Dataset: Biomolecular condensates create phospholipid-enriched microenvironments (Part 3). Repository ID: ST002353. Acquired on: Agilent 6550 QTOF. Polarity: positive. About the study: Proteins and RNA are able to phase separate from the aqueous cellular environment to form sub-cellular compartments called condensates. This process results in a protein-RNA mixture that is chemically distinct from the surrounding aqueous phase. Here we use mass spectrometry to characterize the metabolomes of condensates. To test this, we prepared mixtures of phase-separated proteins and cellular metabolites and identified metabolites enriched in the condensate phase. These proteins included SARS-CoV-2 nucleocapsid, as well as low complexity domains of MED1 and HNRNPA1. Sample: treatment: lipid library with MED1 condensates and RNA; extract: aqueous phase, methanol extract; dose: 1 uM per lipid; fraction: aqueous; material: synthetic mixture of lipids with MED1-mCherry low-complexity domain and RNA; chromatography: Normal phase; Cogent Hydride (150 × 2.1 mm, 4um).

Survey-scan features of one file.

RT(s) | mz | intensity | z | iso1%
1569 | 181.153 | 1.0e4 | - | -
1569 | 313.140 | 1.0e4 | - | -
1569 | 167.065 | 9.3e3 | - | -
1569 | 102.086 | 9.1e3 | - | -
1569 | 298.197 | 8.3e3 | - | -
1569 | 215.157 | 8.2e3 | - | -
1569 | 229.147 | 6.6e3 | - | -
1569 | 316.167 | 6.3e3 | - | -
1571 | 269.133 | 4.8e4 | 1 | 17
1571 | 267.117 | 3.9e4 | - | -
1571 | 177.082 | 3.8e4 | - | -
1571 | 155.064 | 3.2e4 | - | -
1571 | 328.206 | 2.9e4 | - | -
1571 | 261.102 | 2.7e4 | - | -
1571 | 420.329 | 2.0e4 | - | -
1571 | 153.085 | 1.9e4 | - | -
1571 | 303.194 | 1.9e4 | - | -
1571 | 314.090 | 1.9e4 | - | -
1571 | 211.091 | 1.8e4 | - | -
1571 | 306.124 | 1.7e4 | - | -
1571 | 187.066 | 1.5e4 | - | -
1571 | 358.217 | 1.4e4 | - | -
1571 | 242.169 | 1.4e4 | - | -
1571 | 292.193 | 1.4e4 | - | -
1571 | 282.238 | 1.3e4 | - | -
1571 | 258.170 | 1.3e4 | - | -
1571 | 229.081 | 1.1e4 | - | -
1571 | 229.173 | 1.1e4 | - | -
1571 | 122.090 | 1.1e4 | - | -
1571 | 232.148 | 1.1e4 | - | -
1571 | 261.179 | 1.1e4 | - | -
1571 | 267.224 | 1.0e4 | - | -
1571 | 211.198 | 9.8e3 | - | -
1571 | 111.075 | 9.6e3 | - | -
1571 | 159.097 | 9.0e3 | - | -
1571 | 335.142 | 8.2e3 | - | -
1571 | 207.132 | 8.1e3 | - | -
1571 | 183.132 | 7.8e3 | - | -
1571 | 101.054 | 7.3e3 | - | -
1572 | 209.147 | 4.7e4 | 1 | 18
1572 | 263.230 | 4.5e4 | 1 | 25
1572 | 255.117 | 4.5e4 | - | -
1572 | 149.054 | 4.1e4 | - | -
1572 | 249.215 | 3.6e4 | - | -
1572 | 160.054 | 3.5e4 | - | -
1572 | 220.136 | 2.5e4 | - | -
1572 | 203.134 | 2.3e4 | - | -
1572 | 282.273 | 2.3e4 | - | -
1572 | 210.187 | 2.2e4 | - | -
1572 | 179.064 | 1.7e4 | - | -
1572 | 279.262 | 1.5e4 | - | -
1572 | 155.100 | 1.5e4 | - | -
1572 | 287.230 | 1.5e4 | - | -
1572 | 193.116 | 1.4e4 | - | -
1572 | 210.114 | 1.4e4 | - | -
1572 | 281.169 | 1.3e4 | - | -
1572 | 253.171 | 1.3e4 | - | -
1572 | 163.105 | 1.1e4 | - | -
1572 | 217.115 | 1.1e4 | - | -
1572 | 228.226 | 1.1e4 | - | -
1572 | 303.263 | 9.8e3 | - | -
1572 | 233.148 | 9.7e3 | - | -
1572 | 250.181 | 9.0e3 | - | -
1572 | 243.164 | 8.8e3 | - | -
1572 | 317.078 | 8.7e3 | - | -
1572 | 133.044 | 8.6e3 | - | -
1572 | 97.059 | 8.3e3 | - | -
1572 | 280.190 | 8.1e3 | - | -
1572 | 57.064 | 6.7e3 | - | -
1573 | 238.219 | 4.4e4 | - | -
1573 | 346.004 | 4.3e4 | - | -
1573 | 269.168 | 3.8e4 | 1 | 31
1573 | 296.212 | 3.7e4 | - | -
1573 | 299.156 | 3.5e4 | 1 | 24
1573 | 265.246 | 3.4e4 | 1 | 20
1573 | 162.093 | 3.3e4 | - | -
1573 | 295.098 | 3.1e4 | - | -
1573 | 107.043 | 3.1e4 | - | -
1573 | 333.161 | 3.0e4 | - | -
1573 | 323.179 | 2.5e4 | - | -
1573 | 291.259 | 2.3e4 | - | -
1573 | 241.210 | 2.3e4 | - | -
1573 | 341.191 | 2.3e4 | - | -
1573 | 163.069 | 2.1e4 | - | -
1573 | 183.095 | 2.0e4 | - | -
1573 | 259.192 | 1.9e4 | - | -
1573 | 214.084 | 1.9e4 | - | -
1573 | 267.188 | 1.8e4 | - | -
1573 | 189.082 | 1.7e4 | - | -
1573 | 175.105 | 1.7e4 | - | -
1573 | 123.038 | 1.6e4 | - | -
1573 | 213.106 | 1.6e4 | - | -
1573 | 261.235 | 1.4e4 | - | -
1573 | 261.215 | 1.4e4 | - | -
1573 | 253.209 | 1.4e4 | - | -
1573 | 340.208 | 1.3e4 | - | -
1573 | 179.100 | 1.2e4 | - | -
1573 | 99.038 | 1.2e4 | - | -
1573 | 167.101 | 1.1e4 | - | -
1573 | 269.202 | 9.9e3 | - | -
1573 | 181.079 | 9.4e3 | - | -
1573 | 281.204 | 9.3e3 | - | -
1573 | 121.058 | 8.9e3 | - | -
1573 | 292.271 | 8.7e3 | - | -
1573 | 197.112 | 8.6e3 | - | -
1573 | 119.081 | 8.6e3 | - | -
1573 | 169.115 | 7.9e3 | - | -
1573 | 157.081 | 7.6e3 | - | -
1576 | 338.234 | 4.4e4 | - | -
1576 | 356.244 | 4.2e4 | - | -
1576 | 322.239 | 4.1e4 | - | -
1576 | 267.125 | 4.1e4 | - | -
1576 | 249.186 | 3.7e4 | 1 | 23
1576 | 352.233 | 3.6e4 | - | -
1576 | 224.129 | 3.2e4 | - | -
1576 | 323.135 | 3.1e4 | - | -
1576 | 333.168 | 3.0e4 | - | -
1576 | 227.161 | 2.7e4 | - | -
1576 | 255.159 | 2.2e4 | - | -
1576 | 191.107 | 2.1e4 | - | -
1576 | 153.092 | 1.9e4 | - | -
1576 | 195.138 | 1.7e4 | - | -
1576 | 155.108 | 1.5e4 | - | -
1576 | 132.067 | 1.5e4 | - | -
1576 | 245.190 | 1.3e4 | - | -
1576 | 279.230 | 1.2e4 | - | -
1576 | 347.070 | 1.1e4 | - | -
1576 | 211.133 | 1.1e4 | - | -
1576 | 268.228 | 1.0e4 | - | -
1576 | 198.158 | 9.9e3 | - | -
1576 | 303.269 | 9.6e3 | - | -
1576 | 264.243 | 9.5e3 | - | -
1576 | 211.206 | 9.1e3 | - | -
1576 | 197.119 | 8.9e3 | - | -
1576 | 449.291 | 7.7e3 | - | -
1576 | 210.157 | 7.5e3 | - | -
1577 | 165.056 | 5.0e4 | - | -
1577 | 115.040 | 4.4e4 | - | -
1577 | 215.129 | 3.7e4 | - | -
1577 | 177.089 | 3.7e4 | - | -
1577 | 46.065 | 3.4e4 | - | -
1577 | 265.254 | 3.2e4 | - | -
1577 | 174.077 | 3.0e4 | - | -
1577 | 227.201 | 2.6e4 | - | -
1577 | 137.060 | 2.6e4 | - | -
1577 | 291.267 | 2.3e4 | - | -
1577 | 282.280 | 2.3e4 | - | -
1577 | 239.128 | 2.3e4 | - | -
1577 | 336.238 | 2.2e4 | - | -
1577 | 183.102 | 2.1e4 | - | -
1577 | 179.071 | 1.8e4 | - | -
1577 | 314.097 | 1.8e4 | - | -
1577 | 214.091 | 1.7e4 | - | -
1577 | 207.175 | 1.7e4 | - | -
1577 | 284.207 | 1.7e4 | - | -
1577 | 279.270 | 1.7e4 | - | -
1577 | 171.103 | 1.7e4 | - | -
1577 | 175.112 | 1.6e4 | - | -
1577 | 358.225 | 1.4e4 | - | -
1577 | 281.176 | 1.3e4 | - | -
1577 | 247.206 | 1.3e4 | - | -
1577 | 185.154 | 1.2e4 | - | -
1577 | 229.088 | 1.2e4 | - | -
1577 | 143.107 | 1.0e4 | - | -
1577 | 179.144 | 1.0e4 | - | -
1577 | 247.169 | 9.2e3 | - | -
1577 | 327.079 | 9.2e3 | - | -
1577 | 167.071 | 8.6e3 | - | -
1577 | 170.090 | 8.4e3 | - | -
1577 | 207.139 | 8.4e3 | - | -
1577 | 205.122 | 7.8e3 | - | -
1579 | 279.193 | 4.3e4 | 1 | 19
1579 | 141.092 | 3.5e4 | - | -
1579 | 249.222 | 3.4e4 | - | -
1579 | 347.184 | 3.1e4 | - | -
1579 | 155.071 | 3.0e4 | - | -
1579 | 213.149 | 2.4e4 | - | -
1579 | 323.186 | 2.3e4 | - | -
1579 | 341.198 | 2.3e4 | - | -
1579 | 205.160 | 2.3e4 | - | -
1579 | 187.097 | 2.1e4 | - | -
1579 | 189.089 | 1.9e4 | - | -
1579 | 267.195 | 1.8e4 | - | -
1579 | 123.045 | 1.8e4 | - | -
1579 | 199.170 | 1.7e4 | - | -
1579 | 233.192 | 1.3e4 | - | -
1579 | 195.175 | 1.3e4 | - | -
1579 | 353.239 | 1.3e4 | - | -
1579 | 179.107 | 1.3e4 | - | -
1579 | 181.123 | 1.2e4 | - | -
1579 | 242.176 | 1.2e4 | - | -
1579 | 211.170 | 1.2e4 | - | -
1579 | 167.107 | 1.2e4 | - | -
1579 | 163.112 | 1.2e4 | - | -
1579 | 254.148 | 1.2e4 | - | -
1579 | 181.160 | 1.1e4 | - | -
1579 | 177.128 | 1.1e4 | - | -
1579 | 251.129 | 1.1e4 | - | -
1579 | 233.155 | 1.1e4 | - | -
1579 | 60.062 | 1.0e4 | - | -
1579 | 281.211 | 9.5e3 | - | -
1579 | 190.108 | 9.3e3 | - | -
1579 | 313.147 | 9.2e3 | - | -
1579 | 270.143 | 8.8e3 | - | -
1579 | 241.147 | 8.6e3 | - | -
1579 | 159.104 | 8.5e3 | - | -
1579 | 231.174 | 8.5e3 | - | -
1579 | 122.097 | 8.5e3 | - | -
1579 | 121.052 | 8.3e3 | - | -
1579 | 367.224 | 7.9e3 | - | -
1581 | 249.216 | 3.7e4 | - | -
1581 | 160.055 | 3.6e4 | - | -
1581 | 316.078 | 3.5e4 | - | -
1581 | 331.095 | 3.2e4 | - | -
1581 | 46.060 | 3.0e4 | - | -
1581 | 328.207 | 2.9e4 | - | -
1581 | 333.162 | 2.9e4 | - | -
1581 | 247.125 | 2.8e4 | - | -
1581 | 270.201 | 2.6e4 | - | -
1581 | 267.189 | 1.9e4 | - | -
1581 | 175.106 | 1.6e4 | - | -
1581 | 155.101 | 1.4e4 | - | -
1581 | 282.239 | 1.2e4 | - | -
1581 | 229.082 | 1.2e4 | - | -
1581 | 253.211 | 1.2e4 | - | -
1581 | 111.075 | 1.1e4 | - | -
1581 | 211.199 | 9.3e3 | - | -
1581 | 197.114 | 9.0e3 | - | -
1581 | 190.102 | 8.6e3 | - | -
1581 | 303.263 | 8.1e3 | - | -
1582 | 263.231 | 4.8e4 | - | -
1582 | 255.118 | 4.6e4 | - | -
1582 | 279.187 | 4.2e4 | - | -
1582 | 267.153 | 4.2e4 | - | -
1582 | 267.118 | 4.0e4 | - | -
1582 | 249.180 | 3.8e4 | - | -
1582 | 322.233 | 3.8e4 | 1 | 31
1582 | 141.086 | 3.6e4 | - | -
1582 | 269.169 | 3.5e4 | - | -
1582 | 219.168 | 3.5e4 | - | -
1582 | 295.099 | 3.4e4 | - | -
1582 | 265.247 | 3.4e4 | - | -
1582 | 261.103 | 3.1e4 | - | -
1582 | 313.189 | 2.7e4 | - | -
1582 | 291.260 | 2.4e4 | - | -
1582 | 181.045 | 2.3e4 | - | -
1582 | 205.153 | 2.2e4 | - | -
1582 | 255.227 | 2.2e4 | - | -
1582 | 314.091 | 1.7e4 | - | -
1582 | 214.085 | 1.7e4 | - | -
1582 | 187.066 | 1.6e4 | - | -
1582 | 273.215 | 1.6e4 | - | -
1582 | 211.092 | 1.6e4 | - | -
1582 | 213.107 | 1.6e4 | - | -
1582 | 210.115 | 1.5e4 | - | -
1582 | 358.219 | 1.4e4 | - | -
1582 | 292.193 | 1.4e4 | - | -
1582 | 281.169 | 1.4e4 | - | -
1582 | 242.170 | 1.3e4 | - | -
1582 | 179.101 | 1.3e4 | - | -
1582 | 253.172 | 1.3e4 | - | -
1582 | 353.232 | 1.3e4 | - | -
1582 | 185.148 | 1.2e4 | - | -
1582 | 245.183 | 1.2e4 | - | -
1582 | 217.116 | 1.1e4 | - | -
1582 | 269.207 | 1.1e4 | - | -
1582 | 121.046 | 1.1e4 | - | -
1582 | 324.211 | 1.1e4 | - | -
1582 | 247.163 | 1.0e4 | - | -
1582 | 229.174 | 9.6e3 | - | -
1582 | 281.244 | 9.4e3 | - | -
1582 | 143.075 | 9.4e3 | - | -
1582 | 133.045 | 9.3e3 | - | -
1582 | 137.091 | 9.3e3 | - | -
1582 | 191.138 | 9.0e3 | - | -
1582 | 159.098 | 8.7e3 | - | -
1583 | 209.148 | 5.0e4 | - | -
1583 | 115.034 | 4.5e4 | - | -
1583 | 149.054 | 4.4e4 | - | -
1583 | 346.005 | 3.9e4 | - | -
1583 | 204.108 | 3.4e4 | - | -
1583 | 299.157 | 3.3e4 | - | -
1583 | 107.044 | 3.3e4 | - | -
1583 | 323.129 | 3.0e4 | - | -
1583 | 195.096 | 2.9e4 | - | -
1583 | 285.165 | 2.8e4 | - | -
1583 | 315.146 | 2.6e4 | - | -
1583 | 342.222 | 2.5e4 | - | -
1583 | 138.086 | 2.5e4 | - | -
1583 | 205.081 | 2.4e4 | - | -
1583 | 255.153 | 2.2e4 | - | -
1583 | 306.125 | 1.9e4 | - | -
1583 | 199.164 | 1.9e4 | - | -
1583 | 259.193 | 1.8e4 | - | -
1583 | 171.096 | 1.6e4 | - | -
1583 | 132.061 | 1.5e4 | - | -
1583 | 193.117 | 1.5e4 | - | -
1583 | 109.096 | 1.5e4 | - | -
1583 | 123.039 | 1.5e4 | - | -
1583 | 247.221 | 1.4e4 | - | -
1583 | 239.193 | 1.3e4 | - | -
1583 | 227.123 | 1.3e4 | - | -
1583 | 254.141 | 1.3e4 | - | -
1583 | 275.231 | 1.2e4 | - | -
1583 | 270.170 | 1.2e4 | - | -
1583 | 201.107 | 1.2e4 | - | -
1583 | 275.250 | 1.2e4 | - | -
1583 | 279.224 | 1.1e4 | - | -
1583 | 99.039 | 1.1e4 | - | -
1583 | 102.086 | 1.0e4 | - | -
1583 | 199.090 | 9.9e3 | - | -
1583 | 261.179 | 9.7e3 | - | -
1583 | 217.153 | 9.6e3 | - | -
1583 | 177.050 | 9.5e3 | - | -
1583 | 233.149 | 9.1e3 | - | -
1583 | 181.080 | 8.2e3 | - | -
1584 | 335.148 | 7.9e3 | - | -
1585 | 296.217 | 3.8e4 | - | -
1585 | 287.236 | 1.5e4 | - | -
1585 | 283.265 | 1.4e4 | - | -
1586 | 249.222 | 3.7e4 | - | -
1586 | 333.168 | 3.1e4 | - | -
1586 | 213.113 | 1.7e4 | - | -
1586 | 349.143 | 1.7e4 | - | -
1586 | 313.145 | 1.0e4 | - | -
1586 | 197.119 | 9.5e3 | - | -
1586 | 97.065 | 9.0e3 | - | -
1587 | 215.129 | 4.0e4 | - | -
1587 | 205.087 | 2.5e4 | - | -
1587 | 239.128 | 2.5e4 | - | -
1587 | 210.194 | 2.2e4 | - | -
1587 | 255.233 | 2.1e4 | - | -
1587 | 213.186 | 2.1e4 | - | -
1587 | 179.071 | 1.6e4 | - | -
1587 | 358.224 | 1.4e4 | - | -
1587 | 284.207 | 1.4e4 | - | -
1587 | 185.154 | 1.3e4 | - | -
1587 | 282.245 | 1.3e4 | - | -
1587 | 279.230 | 1.1e4 | - | -
1587 | 121.064 | 1.1e4 | - | -
1587 | 281.210 | 1.1e4 | - | -
1587 | 211.206 | 1.0e4 | - | -
1587 | 243.171 | 9.7e3 | - | -
1587 | 233.155 | 9.5e3 | - | -
1587 | 643.167 | 9.5e3 | - | -
1587 | 231.174 | 8.7e3 | - | -
1587 | 223.098 | 8.6e3 | - | -
1587 | 121.051 | 8.5e3 | - | -
1587 | 298.204 | 8.1e3 | - | -
1588 | 249.186 | 4.2e4 | - | -
1588 | 269.175 | 3.8e4 | - | -
1588 | 347.184 | 3.2e4 | - | -
1588 | 328.213 | 3.2e4 | - | -
1588 | 323.135 | 3.1e4 | - | -
1588 | 282.280 | 2.3e4 | - | -
1588 | 255.159 | 2.2e4 | - | -
1588 | 153.092 | 2.2e4 | - | -
1588 | 259.199 | 2.0e4 | - | -
1588 | 132.066 | 1.8e4 | - | -
1588 | 199.170 | 1.8e4 | - | -
1588 | 179.107 | 1.3e4 | - | -
1588 | 211.133 | 1.3e4 | - | -
1588 | 339.224 | 1.2e4 | - | -
1588 | 190.108 | 9.8e3 | - | -
1588 | 183.139 | 8.0e3 | - | -
1588 | 305.268 | 7.7e3 | - | -
1589 | 127.076 | 1.8e4 | - | -
1589 | 214.091 | 1.8e4 | - | -
1589 | 371.259 | 1.8e4 | - | -
1589 | 314.097 | 1.7e4 | - | -
1589 | 292.200 | 1.5e4 | - | -
1589 | 242.176 | 1.4e4 | - | -
1589 | 245.190 | 1.3e4 | - | -
1589 | 267.231 | 1.1e4 | - | -
1589 | 386.254 | 1.1e4 | - | -
1590 | 204.115 | 3.3e4 | - | -
1590 | 285.171 | 2.8e4 | - | -
1590 | 163.076 | 2.3e4 | - | -
1590 | 267.195 | 2.0e4 | - | -
1590 | 123.045 | 1.8e4 | - | -
1590 | 171.103 | 1.6e4 | - | -
1590 | 279.269 | 1.5e4 | - | -
1590 | 273.221 | 1.5e4 | - | -
1590 | 281.176 | 1.5e4 | - | -
1590 | 291.230 | 1.5e4 | - | -
1590 | 247.206 | 1.4e4 | - | -
1590 | 261.222 | 1.4e4 | - | -
1590 | 181.123 | 1.4e4 | - | -
1590 | 227.129 | 1.4e4 | - | -
1590 | 201.113 | 1.4e4 | - | -
1590 | 211.170 | 1.2e4 | - | -
1590 | 264.244 | 1.1e4 | - | -
1590 | 253.247 | 9.5e3 | - | -
1590 | 255.195 | 8.5e3 | - | -
1592 | 267.124 | 4.0e4 | - | -
1592 | 155.071 | 3.4e4 | - | -
1592 | 195.103 | 3.1e4 | - | -
1592 | 220.143 | 2.8e4 | - | -
1592 | 313.194 | 2.7e4 | - | -
1592 | 205.160 | 2.2e4 | - | -
